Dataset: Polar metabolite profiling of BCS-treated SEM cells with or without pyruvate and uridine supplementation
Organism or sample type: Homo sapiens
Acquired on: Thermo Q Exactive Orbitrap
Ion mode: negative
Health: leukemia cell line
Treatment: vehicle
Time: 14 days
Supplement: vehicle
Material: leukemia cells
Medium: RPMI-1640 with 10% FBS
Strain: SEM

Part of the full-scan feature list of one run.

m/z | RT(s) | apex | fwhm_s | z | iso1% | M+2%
237.051 | 141 | 1.7e6 | 4 | 1 | 12 | -
422.996 | 141 | 1.5e6 | 4 | 1 | 15 | 11
91.022 | 153 | 1.6e6 | 69 | - | - | -
381.981 | 156 | 3.5e6 | 14 | 1 | 15 | -
170.001 | 156 | 2.3e6 | 6 | - | - | -
91.022 | 157 | 2.0e6 | 5 | 1 | 3 | -
91.022 | 165 | 2.0e6 | 8 | - | - | -
261.937 | 166 | 1.4e6 | 14 | - | - | -
170.001 | 168 | 1.0e7 | 11 | 1 | 8 | 34
161.989 | 171 | 1.8e6 | 82 | - | - | -
150.990 | 174 | 1.9e6 | 87 | - | - | -
222.982 | 175 | 1.9e7 | 66 | 1 | 9 | 5
446.971 | 177 | 1.5e7 | 53 | 1 | 19 | -
169.992 | 177 | 1.1e7 | 54 | - | - | -
164.989 | 177 | 6.7e6 | 93 | - | - | -
178.992 | 178 | 7.3e7 | 84 | 1 | 8 | -
148.994 | 178 | 4.4e7 | 85 | 1 | 8 | -
120.999 | 178 | 8.9e6 | 71 | 1 | 5 | 5
147.020 | 178 | 2.7e6 | 60 | - | - | -
94.980 | 178 | 2.3e6 | 30 | - | - | -
150.002 | 180 | 1.5e6 | 92 | 1 | 9 | -
193.008 | 182 | 9.7e6 | 147 | - | - | -
180.988 | 182 | 3.2e6 | 81 | - | - | -
121.029 | 182 | 1.8e6 | 8 | - | - | -
366.970 | 183 | 3.2e6 | 18 | - | - | -
121.029 | 186 | 1.8e6 | 12 | 1 | 9 | -
94.980 | 189 | 2.3e6 | 11 | - | - | -
378.988 | 194 | 2.4e6 | 21 | 1 | 17 | 4
381.970 | 197 | 7.8e6 | 25 | 1 | 15 | 9
319.969 | 199 | 9.2e6 | 14 | 1 | 14 | 9
410.960 | 200 | 3.4e7 | 16 | 1 | 16 | 8
460.904 | 200 | 3.7e6 | 36 | - | - | -
110.991 | 200 | 2.9e6 | 9 | - | - | -
170.009 | 200 | 2.2e6 | 18 | - | - | -
167.994 | 200 | 1.6e6 | 15 | - | - | -
396.998 | 201 | 2.5e6 | 33 | 1 | 17 | -
124.991 | 201 | 2.3e6 | 10 | - | - | -
152.971 | 204 | 1.5e6 | 38 | - | - | -
122.991 | 206 | 5.5e6 | 10 | - | - | -
458.909 | 207 | 2.3e7 | 37 | 1 | 17 | -
